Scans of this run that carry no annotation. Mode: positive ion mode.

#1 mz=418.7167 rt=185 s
110.067 10
120.079 12
127.083 10
129.096 22
159.097 10
166.087 15
171.063 10
187.107 12
187.142 100
188.144 19
201.119 22
215.139 18
245.126 13
255.810 10
286.171 11
322.184 12
357.204 10
358.651 15

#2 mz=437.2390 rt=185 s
84.074 31
110.066 63
116.067 33
120.077 40
121.079 25
129.098 100
142.059 22
155.121 24
182.098 34
201.121 28
213.082 34
215.127 25
226.145 24
231.118 33
248.120 32
249.090 25
254.129 44
255.105 23

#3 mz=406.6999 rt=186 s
110.065 16
116.069 16
120.078 36
121.080 17
132.098 18
136.070 36
165.047 15
197.125 43
215.138 29
235.116 100
247.116 15
250.116 31
273.138 19
301.151 21
336.153 18
337.203 15
383.167 18
398.185 32

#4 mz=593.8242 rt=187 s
101.067 13
118.085 15
129.095 15
133.082 13
229.115 52
230.118 14
241.081 11
247.126 21
375.186 19
397.724 20
406.731 14
415.250 16
483.328 20
526.278 12
535.285 31
535.782 33
586.311 12
593.823 100

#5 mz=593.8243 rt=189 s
118.081 19
129.100 16
229.113 38
230.113 16
241.079 15
247.124 16
384.222 21
397.731 17
406.246 15
406.746 16
407.741 13
461.760 15
470.765 21
483.329 24
535.279 42
535.792 14
584.822 21
593.825 100

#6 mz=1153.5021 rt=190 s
363.161 5
473.744 5
571.243 5
581.848 4
583.203 4
593.810 4
713.322 4
731.324 6
781.587 5
803.468 5
815.319 5
841.182 6
944.018 4
1080.983 5
1136.494 5
1141.677 4
1144.110 4
1153.502 100

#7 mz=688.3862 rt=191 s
157.093 12
185.090 15
197.124 14
199.104 15
215.137 33
226.119 12
252.137 10
270.142 21
279.097 15
284.166 14
302.172 12
369.210 11
387.224 100
388.223 30
458.230 16
474.259 26
482.262 9
688.386 21

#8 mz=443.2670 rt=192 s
91.049 9
110.065 10
120.077 22
129.096 20
136.069 9
182.075 8
183.147 9
186.122 13
187.100 10
187.141 40
188.150 9
201.120 16
214.115 9
215.135 100
226.153 19
229.150 57
230.156 11
231.160 13

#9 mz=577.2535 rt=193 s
120.079 32
129.100 17
166.083 37
171.109 15
185.162 100
201.119 15
213.159 44
215.133 17
217.078 20
240.097 20
276.132 24
277.116 46
294.140 15
359.162 17
414.123 17
432.132 25
543.161 16
577.251 15

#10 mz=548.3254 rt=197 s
133.082 94
173.124 20
177.108 27
187.146 22
199.177 100
203.101 32
215.136 33
216.138 20
221.133 20
227.174 99
231.096 49
244.165 38
302.134 24
325.187 46
358.208 35
539.314 33
539.820 20
548.328 37

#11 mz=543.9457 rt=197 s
120.076 11
133.082 25
146.065 11
159.092 12
183.147 27
188.067 100
201.124 12
205.095 45
211.143 16
215.137 17
272.134 11
299.171 12
367.194 12
405.871 52
406.201 37
438.219 11
541.261 20
542.261 13

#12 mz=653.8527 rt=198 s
89.054 9
133.081 27
134.088 8
177.110 35
178.108 8
215.139 16
221.132 16
246.180 20
257.153 9
394.213 12
415.251 8
493.226 14
594.298 11
635.387 52
636.386 28
651.346 13
652.323 14
653.853 100

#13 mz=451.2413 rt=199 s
86.090 26
116.067 52
136.073 21
159.087 54
173.126 100
175.125 14
185.069 17
185.089 28
201.096 13
201.119 38
203.100 20
203.122 13
209.092 12
215.139 14
229.112 19
254.119 17
382.294 13
387.187 35

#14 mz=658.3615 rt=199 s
202.083 40
245.128 49
279.131 100
365.144 72
415.218 34
415.252 47
435.253 59
450.234 42
462.760 56
478.226 65
487.269 35
519.295 56
529.310 37
544.299 57
545.279 52
553.295 49
589.898 42
656.332 89

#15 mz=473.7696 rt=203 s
84.076 15
86.090 16
112.081 13
116.064 13
120.077 100
136.070 28
143.113 17
171.109 21
173.121 19
183.143 16
199.181 15
203.096 13
229.112 15
240.124 13
246.178 19
409.745 12
456.309 34
471.746 13

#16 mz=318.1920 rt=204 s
120.077 56
145.016 49
169.088 55
171.109 39
174.064 50
186.132 39
188.066 100
199.171 38
225.102 49
227.061 46
227.100 39
234.115 38
252.107 42
256.100 43
263.132 43
271.125 42
294.122 40
316.155 46

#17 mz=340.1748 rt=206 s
84.041 49
121.078 51
138.091 40
144.073 60
177.107 83
196.117 48
223.151 53
225.120 49
241.106 57
245.094 52
251.075 46
251.146 100
253.167 50
262.119 45
303.113 41
316.154 68
332.134 46
337.672 87

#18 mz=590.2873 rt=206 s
89.054 16
102.049 21
133.081 48
136.072 88
137.080 15
165.051 21
177.109 15
182.078 58
239.103 100
240.102 24
293.109 16
322.151 16
340.154 19
350.134 33
368.144 13
395.203 14
421.221 29
439.228 65

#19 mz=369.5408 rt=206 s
110.065 16
120.075 92
127.080 16
129.098 29
130.060 30
132.077 33
139.085 15
157.110 15
159.089 100
166.083 29
199.175 21
228.159 14
257.174 18
277.110 19
302.232 15
328.698 25
337.166 32
355.278 16

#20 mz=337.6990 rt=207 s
84.075 50
85.075 31
103.050 29
120.077 81
129.099 100
132.096 31
133.083 79
156.069 34
177.104 47
192.063 31
201.122 52
207.054 53
240.111 33
259.146 34
264.101 41
277.090 83
293.136 29
315.156 56

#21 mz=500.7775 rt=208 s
120.075 12
129.100 26
159.089 35
173.126 100
185.088 12
189.084 12
201.118 32
215.137 81
227.101 14
229.114 19
229.153 19
254.109 14
302.173 14
315.186 12
400.221 16
483.283 12
486.251 24
487.254 24

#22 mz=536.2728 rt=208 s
120.077 100
129.102 12
132.095 16
136.073 40
171.110 9
177.099 10
187.140 10
201.082 29
205.097 12
212.100 13
229.154 10
240.092 10
241.076 9
244.092 10
249.119 20
280.132 10
334.138 10
355.166 11

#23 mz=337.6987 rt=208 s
102.052 34
112.084 33
128.083 41
129.099 100
137.053 31
143.112 41
153.095 31
173.058 35
206.979 31
233.065 64
240.133 42
242.176 31
249.107 39
251.078 32
253.178 30
284.138 43
315.160 51
325.223 33

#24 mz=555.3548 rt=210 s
86.089 6
120.079 10
136.071 5
173.126 6
218.151 7
227.175 6
229.152 8
285.130 5
297.156 8
325.147 11
337.218 6
389.199 4
413.211 5
438.229 5
538.363 5
547.341 4
552.271 4
555.354 100

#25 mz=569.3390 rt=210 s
86.091 20
110.069 13
118.084 17
120.076 20
136.071 13
173.124 14
199.177 67
200.179 24
212.099 15
215.137 66
227.174 100
228.180 14
229.130 13
277.111 14
286.174 13
340.266 14
341.176 14
472.757 14

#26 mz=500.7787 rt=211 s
86.091 14
129.099 16
159.088 38
173.125 100
185.085 10
201.119 16
215.135 82
216.140 12
254.109 9
272.123 10
298.150 20
302.168 10
315.180 13
341.184 11
355.197 9
428.210 9
486.257 19
487.254 11

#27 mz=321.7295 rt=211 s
84.073 12
86.090 100
121.079 12
129.100 24
130.080 21
143.114 87
147.109 74
171.110 18
179.132 10
185.164 30
199.176 47
200.194 12
213.153 10
227.171 27
228.165 11
234.958 11
246.181 37
297.117 11

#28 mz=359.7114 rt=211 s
86.094 51
89.052 23
110.068 19
112.084 15
116.065 20
133.081 45
173.124 100
177.107 47
185.099 31
189.053 15
195.110 16
237.129 35
238.135 18
254.158 48
259.155 19
263.139 38
277.095 21
337.167 25

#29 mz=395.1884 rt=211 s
96.079 12
110.067 20
120.075 45
129.100 15
136.071 27
141.098 14
166.084 15
167.092 12
201.120 100
225.094 69
233.067 16
235.111 46
243.155 20
247.126 12
273.137 13
278.119 13
285.141 14
372.168 27

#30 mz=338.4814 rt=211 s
84.074 34
86.092 36
89.054 23
120.079 25
129.096 100
133.080 34
143.109 19
155.078 24
159.088 35
183.159 18
196.082 39
218.096 45
226.153 19
243.170 21
252.084 27
260.198 23
277.099 35
315.148 45

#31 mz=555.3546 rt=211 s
86.091 10
129.097 4
130.082 5
136.073 4
147.111 6
185.165 5
199.178 5
218.147 14
228.137 4
258.140 5
284.121 6
297.156 9
325.154 7
331.232 5
438.234 5
496.358 12
546.845 4
555.353 100

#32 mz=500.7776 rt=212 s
129.098 25
131.076 19
159.072 32
159.087 31
173.124 100
174.128 13
201.122 22
215.135 96
216.139 12
254.109 12
272.121 18
298.153 21
315.182 18
342.211 13
387.203 15
400.223 13
400.717 14
486.255 56

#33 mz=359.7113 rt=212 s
86.091 13
96.077 10
102.052 9
116.065 14
133.082 15
144.080 11
161.065 11
173.125 100
174.126 16
185.098 30
209.137 14
212.140 16
237.132 36
254.162 33
259.153 28
284.118 10
288.144 9
337.170 17

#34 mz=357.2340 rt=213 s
89.055 20
128.103 13
129.100 14
133.080 66
173.123 100
177.107 26
185.101 28
195.106 15
202.107 15
215.139 15
233.070 16
236.119 13
237.132 20
254.162 48
259.156 28
270.188 15
284.124 23
337.166 24

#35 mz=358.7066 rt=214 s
86.091 10
89.055 14
113.067 10
115.085 9
116.066 29
120.077 16
133.081 29
173.125 100
185.098 18
195.105 10
201.121 9
217.100 9
237.136 36
240.123 11
254.160 69
259.161 12
263.138 13
332.176 10

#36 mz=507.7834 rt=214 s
86.092 17
120.076 14
129.097 40
159.087 72
166.076 10
169.129 11
173.126 39
187.103 11
201.120 21
215.137 100
216.134 11
229.112 12
230.076 12
277.118 26
320.175 15
395.478 11
442.228 14
500.267 40

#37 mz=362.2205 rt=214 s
110.067 68
124.075 48
128.102 35
133.084 100
158.060 33
162.060 31
173.125 79
180.109 32
184.020 36
209.131 34
225.088 31
233.064 36
244.127 36
251.142 33
257.094 39
277.086 49
359.681 80
360.184 72

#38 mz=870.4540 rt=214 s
177.112 13
270.108 11
287.127 9
366.149 10
398.159 38
479.223 12
497.235 26
498.233 17
622.289 16
623.284 11
628.331 100
629.333 23
640.303 19
641.295 11
721.348 20
739.362 38
740.370 18
870.465 77

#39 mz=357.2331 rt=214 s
87.050 13
116.064 42
120.079 43
129.098 14
133.080 14
155.079 20
157.103 22
173.125 100
185.100 27
194.122 21
195.109 39
212.138 14
216.116 13
231.122 19
237.133 55
254.160 58
270.186 15
272.170 17

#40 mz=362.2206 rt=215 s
89.056 45
120.076 33
129.101 27
133.086 100
173.125 41
177.074 20
177.112 23
183.143 25
201.125 21
211.146 21
220.093 28
233.069 29
243.124 23
259.153 27
315.161 20
315.658 25
328.669 24
359.681 67

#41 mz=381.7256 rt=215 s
102.049 35
102.066 34
120.077 43
129.097 76
133.082 100
177.107 55
186.116 58
192.076 31
215.132 40
221.132 64
226.122 57
239.147 32
240.107 33
243.150 28
254.124 31
271.147 50
314.198 39
321.126 36

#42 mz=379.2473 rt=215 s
86.091 23
89.056 99
120.078 23
133.082 56
166.080 19
170.054 17
177.107 100
198.092 17
221.138 21
242.151 18
244.062 22
269.114 21
271.138 28
277.103 19
341.669 21
347.165 21
354.097 17
359.184 19

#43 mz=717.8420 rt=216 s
120.074 19
215.139 15
258.107 58
263.135 14
311.129 24
329.148 100
396.154 16
502.225 19
553.771 51
554.266 15
566.203 17
585.292 15
637.803 18
664.782 15
701.836 15
715.330 15
715.427 16
717.841 76

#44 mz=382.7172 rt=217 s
89.054 19
99.085 10
112.084 14
120.075 29
129.097 18
133.082 32
175.126 13
177.109 15
181.036 11
201.121 13
209.099 10
240.110 20
248.069 11
267.108 12
277.097 12
283.177 14
331.172 27
381.195 100

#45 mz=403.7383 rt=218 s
89.053 51
102.065 18
120.078 19
133.082 100
136.070 39
145.099 21
166.091 18
177.109 88
218.098 21
221.137 33
227.112 18
240.113 28
306.148 19
359.179 21
373.702 18
381.194 19
382.187 30
401.174 18

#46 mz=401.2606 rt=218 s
89.055 38
120.078 56
130.060 23
133.081 100
177.110 60
185.173 19
187.103 60
205.096 19
221.137 19
226.116 21
228.176 19
239.148 26
281.133 22
284.117 30
291.132 19
300.147 32
325.660 20
381.206 54

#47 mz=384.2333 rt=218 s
80.050 46
89.056 63
129.099 53
133.084 73
159.089 40
166.085 84
184.131 33
188.068 72
239.144 38
244.096 39
271.145 66
277.100 36
287.147 35
360.175 40
369.161 36
381.696 100
382.200 93
382.702 43

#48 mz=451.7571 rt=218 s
120.073 13
136.074 6
173.124 100
201.119 11
202.081 6
205.123 7
229.154 6
233.160 7
235.112 7
237.133 10
254.157 27
304.157 8
351.701 15
373.151 12
384.202 10
385.203 7
401.228 16
450.247 12

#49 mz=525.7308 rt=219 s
120.076 19
129.098 67
130.064 23
159.087 39
199.084 17
239.079 15
240.133 18
256.107 16
260.194 34
273.134 100
276.040 34
301.126 20
371.230 16
389.237 17
460.193 16
508.702 23
517.225 16
520.284 19

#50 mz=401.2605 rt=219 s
89.052 33
102.060 34
120.077 56
133.081 76
143.126 18
148.073 20
175.117 23
177.108 100
207.109 25
239.147 24
240.109 53
257.073 21
270.188 18
281.146 19
287.111 24
305.113 19
309.096 20
366.131 18

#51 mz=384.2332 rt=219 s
89.054 68
120.076 51
129.099 25
133.082 84
173.130 20
177.108 38
187.098 19
188.063 22
197.136 20
199.091 22
218.095 19
247.128 27
284.134 21
284.938 21
307.177 20
367.001 21
381.690 100
382.198 53

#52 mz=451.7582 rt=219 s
86.089 9
118.080 21
120.075 10
129.098 15
173.125 100
185.100 16
197.125 9
201.120 15
202.081 11
229.149 9
237.133 25
249.118 8
254.154 28
302.171 10
351.697 31
401.225 25
449.232 11
450.246 15

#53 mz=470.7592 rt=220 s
86.091 16
120.076 100
121.083 30
129.098 26
147.108 16
215.132 29
221.136 16
223.152 16
229.148 20
233.159 46
234.167 19
248.164 36
312.154 21
357.182 17
358.121 17
359.190 17
428.250 24
446.260 85

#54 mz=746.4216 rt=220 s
132.097 7
183.147 9
262.150 6
275.105 8
310.213 14
315.158 11
317.170 6
355.163 6
368.170 7
417.228 8
429.227 6
502.211 6
558.307 6
587.298 6
588.224 6
711.287 6
726.447 6
746.421 100

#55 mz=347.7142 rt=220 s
83.054 8
86.092 29
110.066 74
120.077 10
132.097 22
136.071 18
138.060 8
178.130 35
201.117 10
223.154 100
224.151 12
233.140 11
251.148 92
252.155 21
302.159 20
303.155 10
318.192 8
344.169 29

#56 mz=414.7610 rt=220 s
89.055 18
120.074 28
124.083 18
129.097 14
133.081 100
136.071 19
159.110 12
166.078 17
177.113 50
185.124 19
187.089 19
188.113 11
201.123 17
269.112 12
345.154 11
346.152 13
372.240 11
381.196 20

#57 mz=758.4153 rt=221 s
185.162 7
187.104 100
187.144 6
188.106 10
213.155 15
229.156 9
288.156 23
289.158 6
297.199 6
500.304 6
558.306 8
614.866 7
665.364 25
665.866 28
666.870 6
749.407 6
756.710 7
758.412 39

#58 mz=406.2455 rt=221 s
84.075 46
89.053 61
129.098 85
133.082 49
155.083 51
171.073 33
177.109 34
183.143 34
196.079 29
242.181 34
255.109 30
256.979 27
304.165 29
326.168 100
331.148 27
373.214 28
403.230 43
403.708 37

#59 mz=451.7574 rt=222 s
86.091 9
118.082 5
173.125 100
174.130 14
201.120 21
202.077 7
230.073 9
237.136 10
254.159 31
302.172 12
351.702 20
352.199 11
373.235 7
384.200 8
401.231 14
417.244 6
449.239 8
450.240 11

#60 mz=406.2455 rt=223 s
89.056 63
120.074 35
129.099 49
131.061 46
133.082 61
134.082 29
172.112 30
201.123 28
229.150 33
319.184 27
326.169 82
327.170 36
359.234 29
391.203 28
401.224 32
403.208 100
403.713 87
404.209 29

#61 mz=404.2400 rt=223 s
89.053 28
90.057 11
130.060 9
133.081 100
135.091 11
175.092 12
176.088 9
177.109 42
189.995 11
224.154 11
239.146 11
240.138 9
248.139 9
251.111 15
277.125 9
283.168 12
381.197 11
381.694 11

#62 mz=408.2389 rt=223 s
86.091 10
104.047 22
118.082 9
129.099 23
133.080 24
183.147 29
195.103 11
201.123 13
242.183 11
254.183 12
326.169 100
327.169 19
351.204 9
367.240 14
384.203 11
401.235 18
402.228 16
406.215 15

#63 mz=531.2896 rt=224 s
120.076 10
215.137 97
217.078 6
227.109 5
229.151 8
245.125 7
254.057 8
258.102 6
276.040 100
277.041 25
278.036 14
300.185 5
331.174 7
340.158 5
362.206 19
410.217 9
469.734 5
522.289 5

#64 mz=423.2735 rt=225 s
86.090 6
89.055 37
124.073 7
133.082 100
146.059 9
159.088 9
177.109 43
187.084 7
188.070 22
189.071 7
196.079 6
199.180 7
201.120 8
215.137 7
221.133 15
283.173 8
285.072 9
403.708 6

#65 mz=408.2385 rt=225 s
89.053 32
104.048 27
118.081 27
129.097 30
133.079 33
159.097 20
177.107 19
183.148 37
201.119 14
211.140 28
242.181 28
254.161 17
254.186 19
293.169 20
326.168 100
327.174 19
330.125 16
339.234 16

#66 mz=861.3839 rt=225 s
134.086 4
294.049 4
366.131 5
426.184 4
444.223 4
612.352 4
631.304 6
712.358 4
734.351 3
749.345 5
788.034 4
816.473 4
827.731 4
857.526 5
859.382 8
859.483 5
859.819 5
861.382 100

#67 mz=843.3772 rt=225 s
150.050 10
203.103 12
362.671 9
391.162 10
415.234 31
430.160 22
459.246 11
595.269 10
664.321 9
827.357 20
829.124 9
829.647 9
830.737 9
839.425 10
841.338 10
841.384 11
841.565 9
843.381 100

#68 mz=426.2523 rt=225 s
80.047 10
87.039 13
89.056 52
120.077 32
133.081 100
134.083 19
177.108 67
188.067 14
199.181 14
210.114 14
221.135 28
225.095 10
235.102 21
283.179 12
287.142 15
312.184 10
405.206 10
419.219 14

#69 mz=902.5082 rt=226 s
329.182 2
384.192 2
449.210 2
558.756 2
607.807 2
633.599 2
673.193 2
861.142 2
861.648 2
862.093 2
873.880 2
876.848 2
877.658 2
883.123 2
885.641 2
898.120 2
900.092 2
902.508 100

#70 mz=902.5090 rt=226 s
186.119 3
224.104 2
389.241 2
463.224 3
809.123 3
833.401 4
843.878 3
857.319 2
859.872 3
860.891 5
861.140 3
861.387 6
861.630 14
861.902 3
862.379 3
875.094 4
875.843 2
902.509 100

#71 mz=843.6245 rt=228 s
501.184 1
572.227 1
756.341 1
838.868 1
839.129 1
839.628 1
841.395 1
843.625 100

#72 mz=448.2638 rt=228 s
89.053 34
118.082 14
120.076 19
133.083 100
134.085 13
142.116 12
144.072 17
173.125 33
177.109 35
191.114 13
210.116 11
219.120 14
221.135 37
243.130 12
262.124 18
283.173 39
356.162 11
425.725 12

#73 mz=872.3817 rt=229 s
133.081 2
279.126 2
843.635 4
844.123 5
844.608 3
848.872 3
855.521 5
856.520 2
861.391 3
861.640 2
869.367 2
869.613 3
869.881 9
870.121 6
870.365 2
870.623 9
870.865 5
872.378 100

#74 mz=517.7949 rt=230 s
102.054 24
120.077 56
136.070 22
143.113 17
159.086 25
170.061 30
173.126 100
201.084 38
201.120 24
213.088 18
228.170 15
234.123 19
242.146 14
300.185 14
334.131 15
341.214 15
373.207 14
516.274 16

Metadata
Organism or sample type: Homo sapiens
Instrument: maXis
Sample: clinical group: cystic fibrosis; extract: ethyl acetate and methanol; method: Bruker maXis Impact II, C18 reversed-phase LC-MS/MS; material: sputum
Study: Longitudinal CF Sputum Samples
